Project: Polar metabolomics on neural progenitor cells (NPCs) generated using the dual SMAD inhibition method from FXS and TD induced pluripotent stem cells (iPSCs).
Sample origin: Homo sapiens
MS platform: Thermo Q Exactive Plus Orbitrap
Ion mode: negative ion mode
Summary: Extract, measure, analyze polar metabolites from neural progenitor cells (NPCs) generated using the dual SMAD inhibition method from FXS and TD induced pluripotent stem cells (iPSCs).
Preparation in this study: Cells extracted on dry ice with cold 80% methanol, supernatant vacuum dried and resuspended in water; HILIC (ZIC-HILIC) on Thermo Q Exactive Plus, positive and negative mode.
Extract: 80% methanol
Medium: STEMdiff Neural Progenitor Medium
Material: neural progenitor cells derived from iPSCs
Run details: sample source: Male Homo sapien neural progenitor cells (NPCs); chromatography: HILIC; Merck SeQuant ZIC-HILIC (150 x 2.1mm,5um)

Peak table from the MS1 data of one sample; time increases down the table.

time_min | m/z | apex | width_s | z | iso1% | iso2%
2.91 | 195.067 | 1.3e5 | 21 | - | - | -
2.91 | 129.045 | 1.3e5 | 19 | - | - | -
2.91 | 148.014 | 1.3e5 | 19 | - | - | -
2.91 | 101.034 | 1.2e5 | 36 | - | - | -
2.93 | 101.059 | 5.2e5 | 123 | - | - | -
2.93 | 134.046 | 3.2e5 | 21 | - | - | -
2.95 | 98.948 | 1.9e5 | 6 | - | - | -
3.00 | 426.286 | 4.2e5 | 25 | - | - | -
3.00 | 188.082 | 1.3e5 | 26 | - | - | -
3.00 | 122.032 | 1.3e5 | 10 | - | - | -
3.10 | 109.003 | 3.3e5 | 10 | - | - | -
3.10 | 72.992 | 2.7e5 | 24 | - | - | -
3.10 | 197.057 | 2.1e5 | 21 | - | - | -
3.10 | 179.093 | 1.7e5 | 21 | - | - | -
3.10 | 134.058 | 1.6e5 | 6 | - | - | -
3.10 | 103.029 | 1.6e5 | 10 | - | - | -
3.10 | 174.030 | 1.6e5 | 47 | - | - | -
3.10 | 120.032 | 1.5e5 | 20 | - | - | -
3.10 | 126.066 | 1.4e5 | 9 | - | - | -
3.10 | 181.051 | 1.4e5 | 9 | - | - | -
3.10 | 232.084 | 3.2e5 | 39 | - | - | -
3.12 | 152.045 | 9.9e5 | 76 | - | - | -
3.12 | 117.019 | 8.7e5 | 10 | - | - | -
3.12 | 241.083 | 6.6e5 | 24 | 1 | 12 | -
3.12 | 239.105 | 4.9e5 | 22 | - | - | -
3.12 | 106.043 | 2.9e5 | 33 | - | - | -
3.12 | 144.019 | 2.6e5 | 54 | - | - | -
3.12 | 220.083 | 2.5e5 | 6 | - | - | -
3.12 | 186.041 | 2.1e5 | 23 | - | - | -
3.12 | 131.060 | 2.0e5 | 39 | - | - | -
3.12 | 192.088 | 1.9e5 | 9 | - | - | -
3.12 | 201.041 | 1.9e5 | 11 | - | - | -
3.12 | 176.065 | 1.8e5 | 23 | - | - | -
3.12 | 160.087 | 1.7e5 | 9 | - | - | -
3.12 | 174.086 | 1.7e5 | 26 | - | - | -
3.12 | 163.025 | 1.6e5 | 6 | - | - | -
3.12 | 195.052 | 1.5e5 | 46 | - | - | -
3.12 | 123.038 | 1.5e5 | 7 | - | - | -
3.12 | 205.109 | 1.4e5 | 13 | - | - | -
3.12 | 151.025 | 1.4e5 | 6 | - | - | -
3.12 | 175.098 | 1.3e5 | 40 | - | - | -
3.12 | 145.059 | 1.2e5 | 14 | - | - | -
3.14 | 135.011 | 3.4e5 | 14 | - | - | -
3.22 | 126.935 | 1.9e5 | 11 | - | - | -
3.22 | 130.086 | 1.7e5 | 16 | - | - | -
3.22 | 128.932 | 1.5e5 | 9 | - | - | -
3.24 | 129.029 | 1.3e5 | 6 | - | - | -
3.26 | 100.998 | 9.2e5 | 6 | - | - | -
3.26 | 163.025 | 1.3e5 | 13 | - | - | -
3.31 | 107.049 | 2.7e5 | 26 | - | - | -
3.31 | 186.113 | 2.3e5 | 23 | - | - | -
3.36 | 229.084 | 3.9e5 | 8 | - | - | -
3.36 | 240.089 | 2.7e5 | 6 | - | - | -
3.36 | 207.052 | 1.9e5 | 19 | - | - | -
3.36 | 215.104 | 1.9e5 | 13 | - | - | -
3.36 | 188.082 | 1.7e5 | 9 | - | - | -
3.36 | 181.051 | 1.5e5 | 11 | - | - | -
3.36 | 171.030 | 1.4e5 | 11 | - | - | -
3.36 | 163.050 | 1.4e5 | 10 | - | - | -
3.36 | 208.062 | 1.3e5 | 7 | - | - | -
3.38 | 96.968 | 1.6e5 | 54 | - | - | -
3.41 | 183.066 | 1.0e6 | 16 | 1 | 8 | -
3.41 | 117.019 | 6.5e5 | 7 | - | - | -
3.41 | 176.038 | 5.0e5 | 22 | - | - | -
3.41 | 134.046 | 2.9e5 | 11 | - | - | -
3.41 | 93.027 | 1.7e5 | 9 | - | - | -
3.41 | 103.998 | 1.5e5 | 24 | - | - | -
3.41 | 96.019 | 1.5e5 | 6 | - | - | -
3.41 | 126.066 | 1.2e5 | 7 | - | - | -
3.41 | 190.081 | 1.2e5 | 17 | - | - | -
3.43 | 178.025 | 1.3e5 | 7 | - | - | -
3.46 | 153.980 | 2.3e5 | 13 | - | - | -
3.50 | 117.019 | 5.5e5 | 6 | - | - | -
3.53 | 181.072 | 1.5e5 | 50 | - | - | -
3.53 | 130.086 | 1.4e5 | 36 | - | - | -
3.53 | 101.034 | 1.4e5 | 39 | - | - | -
3.55 | 100.998 | 7.9e5 | 6 | - | - | -
3.55 | 220.028 | 1.9e5 | 17 | - | - | -
3.55 | 115.002 | 1.9e5 | 24 | - | - | -
3.55 | 94.037 | 1.8e5 | 40 | - | - | -
3.55 | 122.966 | 1.6e5 | 29 | - | - | -
3.55 | 147.074 | 1.3e5 | 19 | - | - | -
3.57 | 134.046 | 2.5e5 | 13 | - | - | -
3.60 | 106.036 | 2.3e5 | 11 | - | - | -
3.62 | 120.032 | 1.3e5 | 11 | - | - | -
3.65 | 203.001 | 2.1e5 | 10 | - | - | -
3.67 | 133.990 | 2.2e5 | 10 | - | - | -
3.69 | 150.055 | 1.8e5 | 20 | - | - | -
3.74 | 191.082 | 4.6e5 | 21 | - | - | -
3.77 | 106.036 | 2.5e5 | 17 | - | - | -
3.77 | 101.982 | 2.1e5 | 16 | - | - | -
3.77 | 166.025 | 1.8e5 | 23 | - | - | -
3.77 | 153.041 | 1.5e5 | 14 | - | - | -
3.79 | 220.936 | 1.4e5 | 67 | - | - | -
3.79 | 174.086 | 1.2e5 | 17 | - | - | -
3.81 | 240.089 | 2.4e5 | 24 | - | - | -
3.81 | 134.058 | 1.9e5 | 7 | - | - | -
3.81 | 197.057 | 1.8e5 | 19 | - | - | -
3.81 | 156.040 | 1.7e5 | 36 | - | - | -
3.81 | 109.051 | 1.5e5 | 16 | - | - | -
3.81 | 181.051 | 1.3e5 | 11 | - | - | -
3.84 | 166.050 | 1.3e5 | 19 | - | - | -
3.86 | 162.959 | 2.3e5 | 60 | - | - | -
3.88 | 106.036 | 2.8e5 | 10 | - | - | -
3.91 | 168.077 | 2.1e5 | 37 | - | - | -
3.91 | 92.013 | 1.7e5 | 33 | - | - | -
3.91 | 192.088 | 1.5e5 | 29 | - | - | -
3.91 | 175.098 | 1.5e5 | 26 | - | - | -
3.91 | 160.087 | 1.4e5 | 13 | - | - | -
3.91 | 207.052 | 1.4e5 | 23 | - | - | -
3.91 | 205.109 | 1.4e5 | 19 | - | - | -
3.91 | 228.931 | 1.3e5 | 52 | - | - | -
3.91 | 178.080 | 1.3e5 | 7 | - | - | -
3.91 | 171.030 | 1.3e5 | 13 | - | - | -
3.91 | 141.020 | 1.2e5 | 7 | - | - | -
3.93 | 106.043 | 2.9e5 | 24 | - | - | -
3.93 | 134.046 | 2.8e5 | 20 | - | - | -
3.93 | 93.027 | 1.9e5 | 27 | - | - | -
3.93 | 163.069 | 1.6e5 | 59 | - | - | -
3.93 | 106.029 | 1.5e5 | 9 | - | - | -
3.93 | 96.019 | 1.4e5 | 27 | - | - | -
3.93 | 143.081 | 1.3e5 | 26 | - | - | -
3.96 | 136.990 | 1.8e5 | 16 | - | - | -
3.98 | 252.088 | 1.4e5 | 26 | - | - | -
3.98 | 820.571 | 1.4e5 | 6 | - | - | -
4.00 | 107.049 | 2.7e5 | 26 | - | - | -
4.00 | 122.966 | 1.3e5 | 9 | - | - | -
4.03 | 162.022 | 4.5e5 | 19 | - | - | -
4.03 | 192.033 | 3.3e5 | 19 | - | - | -
4.03 | 198.953 | 2.4e5 | 109 | - | - | -
4.03 | 106.036 | 2.4e5 | 17 | - | - | -
4.03 | 298.914 | 1.4e5 | 62 | - | - | -
4.03 | 171.102 | 1.3e5 | 16 | - | - | -
4.08 | 117.019 | 6.9e5 | 34 | - | - | -
4.08 | 132.029 | 3.1e5 | 30 | - | - | -
4.08 | 85.003 | 2.9e5 | 29 | - | - | -
4.08 | 134.054 | 2.6e5 | 74 | - | - | -
4.08 | 127.014 | 2.0e5 | 27 | - | - | -
4.08 | 125.054 | 1.7e5 | 63 | - | - | -
4.08 | 103.998 | 1.7e5 | 56 | - | - | -
4.08 | 192.052 | 1.6e5 | 9 | - | - | -
4.08 | 141.020 | 1.5e5 | 9 | - | - | -
4.08 | 173.065 | 1.5e5 | 10 | - | - | -
4.08 | 178.025 | 1.4e5 | 6 | - | - | -
4.08 | 139.069 | 1.4e5 | 7 | - | - | -
4.08 | 153.041 | 1.3e5 | 13 | - | - | -
4.08 | 129.045 | 1.3e5 | 9 | - | - | -
4.08 | 126.055 | 1.2e5 | 10 | - | - | -
4.12 | 219.052 | 1.6e5 | 9 | - | - | -
4.12 | 157.086 | 1.4e5 | 10 | - | - | -
4.15 | 163.025 | 1.3e5 | 26 | - | - | -
4.15 | 326.066 | 1.9e5 | 23 | 1 | 11 | -
4.17 | 106.036 | 3.0e5 | 14 | - | - | -
4.17 | 134.046 | 2.9e5 | 9 | - | - | -
4.17 | 217.084 | 2.6e5 | 16 | - | - | -
4.17 | 186.066 | 1.5e5 | 36 | - | - | -
4.17 | 145.014 | 1.3e5 | 9 | - | - | -
4.19 | 260.094 | 6.5e5 | 21 | - | - | -
4.19 | 304.084 | 2.8e5 | 20 | - | - | -
4.19 | 394.066 | 2.7e5 | 14 | - | - | -
4.19 | 464.195 | 1.8e5 | 18 | - | - | -
4.19 | 182.963 | 1.7e5 | 7 | - | - | -
4.19 | 145.059 | 1.5e5 | 9 | - | - | -
4.19 | 203.076 | 1.3e5 | 11 | - | - | -
4.19 | 223.100 | 1.3e5 | 18 | - | - | -
4.20 | 498.040 | 1.4e5 | 23 | - | - | -
4.22 | 174.030 | 1.8e5 | 34 | - | - | -
4.22 | 443.205 | 1.6e5 | 14 | - | - | -
4.22 | 442.213 | 3.7e5 | 14 | - | - | -
4.24 | 463.192 | 7.7e5 | 18 | - | - | -
4.24 | 163.050 | 1.6e5 | 9 | - | - | -
4.24 | 79.955 | 1.6e5 | 10 | - | - | -
4.31 | 110.071 | 1.7e5 | 54 | - | - | -
4.32 | 440.215 | 1.5e5 | 16 | - | - | -
4.34 | 161.082 | 1.1e6 | 108 | - | - | -
4.34 | 228.089 | 9.1e5 | 17 | - | - | -
4.34 | 117.019 | 9.0e5 | 7 | - | - | -
4.34 | 174.077 | 9.0e5 | 73 | - | - | -
4.34 | 164.082 | 8.6e5 | 107 | - | - | -
4.34 | 89.013 | 7.5e5 | 64 | - | - | -
4.34 | 158.071 | 7.5e5 | 33 | - | - | -
4.34 | 76.003 | 6.7e5 | 11 | - | - | -
4.34 | 110.974 | 6.7e5 | 13 | - | - | -
4.34 | 239.105 | 6.3e5 | 28 | - | - | -
4.34 | 100.998 | 6.2e5 | 11 | - | - | -
4.34 | 230.104 | 5.6e5 | 44 | - | - | -
4.34 | 76.987 | 5.5e5 | 13 | - | - | -
4.34 | 162.030 | 5.2e5 | 61 | - | - | -
4.34 | 153.029 | 4.9e5 | 60 | - | - | -
4.34 | 141.029 | 4.1e5 | 65 | - | - | -
4.34 | 213.078 | 3.9e5 | 38 | - | - | -
4.34 | 252.100 | 3.7e5 | 21 | - | - | -
4.34 | 124.014 | 3.6e5 | 16 | - | - | -
4.34 | 141.066 | 3.3e5 | 105 | - | - | -
4.34 | 126.018 | 3.3e5 | 61 | - | - | -
4.34 | 220.084 | 3.3e5 | 13 | - | - | -
4.34 | 160.070 | 3.2e5 | 63 | - | - | -
4.34 | 73.015 | 2.9e5 | 30 | - | - | -
4.34 | 163.069 | 2.8e5 | 16 | - | - | -
4.34 | 139.061 | 2.7e5 | 120 | - | - | -
